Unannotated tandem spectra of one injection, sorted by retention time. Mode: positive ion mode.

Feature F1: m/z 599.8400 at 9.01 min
- >20%: 591.407; 590.818; 582.314; 581.072; 576.240; 549.176; 540.783; 536.269; 508.380; 506.962; 442.385; 414.401; 350.889; 186.956

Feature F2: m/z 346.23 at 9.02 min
- >20%: 328.116; 215.043
- <20%: 328.845; 311.166; 310.298; 305.008; 297.252; 295.121; 278.821; 265.317; 233.155; 186.983

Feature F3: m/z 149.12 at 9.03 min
- >20%: 140.167; 131.045; 120.977; 116.909; 103.066; 72.952
- <20%: 146.103; 142.057; 121.912; 107.879; 106.853; 106.003; 105.064; 59.013

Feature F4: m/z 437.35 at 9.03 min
- >20%: 419.147; 392.091; 391.164
- <20%: 428.094; 357.156; 236.953

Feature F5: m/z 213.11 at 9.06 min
- >20%: 195.122; 180.995; 166.843; 138.943; 121.020; 118.931; 94.912; 92.929
- <20%: 196.166; 171.887; 163.088; 111.095; 93.972; 87.886

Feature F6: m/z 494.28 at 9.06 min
- >20%: 482.425; 476.148; 462.386; 441.150; 374.162; 260.999; 254.778; 248.162; 180.049
- <20%: 460.121; 438.210; 434.175; 375.426; 247.004

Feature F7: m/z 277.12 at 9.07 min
- >20%: 259.863; 258.996; 235.905; 214.231
- <20%: 267.868; 263.074; 261.819; 256.070; 247.222; 240.765; 235.071; 232.233; 231.168; 93.074

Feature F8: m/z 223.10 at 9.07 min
- >20%: 176.944
- <20%: 207.083; 205.097; 181.850; 178.050; 163.067

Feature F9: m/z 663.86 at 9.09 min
- >20%: 655.007
- <20%: 654.174; 646.113; 574.537; 444.218; 442.252

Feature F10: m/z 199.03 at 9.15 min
- >20%: 180.991; 157.876; 128.078; 120.973; 114.010; 111.076; 107.035; 99.900; 96.925; 94.935; 92.950; 82.908; 80.929; 68.925

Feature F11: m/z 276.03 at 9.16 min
- >20%: 258.115; 241.016; 234.793
- <20%: 259.047; 240.027; 231.187; 220.112; 213.037; 196.082; 172.214

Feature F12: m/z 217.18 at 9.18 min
- >20%: 205.105; 198.873; 196.775; 195.799; 176.024; 175.073; 173.025; 172.057; 154.973; 145.025; 143.186; 127.113; 73.001
- <20%: 171.042

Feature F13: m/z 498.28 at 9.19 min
- >20%: 488.999; 482.737; 481.235; 480.109; 471.468; 461.088; 436.346; 405.162; 381.374; 333.300; 329.249
- <20%: 302.996; 275.968; 262.229

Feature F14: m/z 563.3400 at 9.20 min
- >20%: 555.032; 554.269; 550.368; 545.202; 540.734; 527.805; 527.268; 514.211; 509.202; 504.314; 489.995; 480.168; 441.267; 413.004

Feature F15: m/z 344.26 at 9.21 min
- >20%: 213.014
- <20%: 327.173; 326.239; 226.988; 185.054

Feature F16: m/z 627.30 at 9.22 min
- >20%: 618.686; 609.769; 582.566; 580.708; 577.425; 574.143; 562.083; 557.657; 529.264; 514.214; 513.656; 444.364; 343.197; 342.363

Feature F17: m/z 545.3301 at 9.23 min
- >20%: 527.144; 509.215
- <20%: 536.059; 499.214; 473.316; 470.225; 459.231; 454.935; 437.469; 397.388; 385.000; 229.273

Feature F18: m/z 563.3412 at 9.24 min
- >20%: 554.996; 549.583; 546.378; 542.971; 533.364; 531.464; 529.018; 528.447; 518.172; 503.408; 364.675; 251.236; 231.119; 212.028

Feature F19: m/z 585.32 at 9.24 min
- >20%: 568.281; 567.191; 381.253
- <20%: 575.920; 550.117; 549.342; 531.496; 471.439; 428.488; 427.154; 383.099; 371.404; 350.107; 349.253

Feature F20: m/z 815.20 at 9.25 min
- >20%: 805.596; 792.951; 782.908; 774.825; 755.385; 682.720; 640.355; 624.406; 568.591; 553.517; 474.186; 415.185
- <20%: 768.164; 686.282

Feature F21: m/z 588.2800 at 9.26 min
- >20%: 580.000; 573.710; 570.174; 569.361; 553.005; 552.208; 551.299; 535.066; 482.246; 390.996; 376.306; 373.250; 359.063; 229.076

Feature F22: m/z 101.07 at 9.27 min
- >20%: 83.011; 57.930; 54.907
- <20%: 84.000; 68.917

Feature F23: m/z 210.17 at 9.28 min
- >20%: 192.938
- <20%: 194.190; 192.108; 173.854; 168.799

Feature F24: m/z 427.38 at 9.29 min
- >20%: 409.056; 286.907; 269.001; 128.994
- <20%: 419.419; 418.425; 409.669; 401.719; 390.896; 368.955; 348.276; 325.241; 141.124; 131.090

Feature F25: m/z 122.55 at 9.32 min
- >20%: 112.946; 106.874; 103.984; 95.024; 80.914
- <20%: 66.940

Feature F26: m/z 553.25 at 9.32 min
- >20%: 543.844; 535.098; 534.135; 521.355; 513.787; 509.187; 479.349; 449.790; 360.232
- <20%: 544.419; 526.173; 520.768; 515.119; 486.593

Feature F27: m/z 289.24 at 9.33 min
- >20%: 270.987; 268.906; 247.945
- <20%: 280.159; 272.080; 256.754; 253.089; 243.032; 229.033; 223.025; 197.215; 188.915; 167.010; 129.010

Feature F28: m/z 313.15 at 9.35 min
- >20%: 165.962; 119.935
- <20%: 295.015; 267.072

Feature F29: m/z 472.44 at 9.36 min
- >20%: 463.826; 462.681; 455.192; 454.076; 453.555; 443.133; 436.978; 427.296; 405.999; 397.887; 391.859; 341.045; 287.088; 282.095

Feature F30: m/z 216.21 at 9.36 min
- >20%: 199.081; 197.892; 174.831; 171.000
- <20%: 206.951; 203.871; 196.131; 186.091; 184.193; 181.125; 169.834; 167.039; 145.954; 125.930

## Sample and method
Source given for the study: sea water
Acquired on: TSQ Vantage (Thermo Scientific)
Method: reverse phase LC, TSQ Vantage SRM, ESI
Material: surface seawater
Setting: coastal bay, surface water
Data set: MetaboLights MTBLS293 - GNPS Metabolites from surface seawater collected in Narragansett Bay
Repository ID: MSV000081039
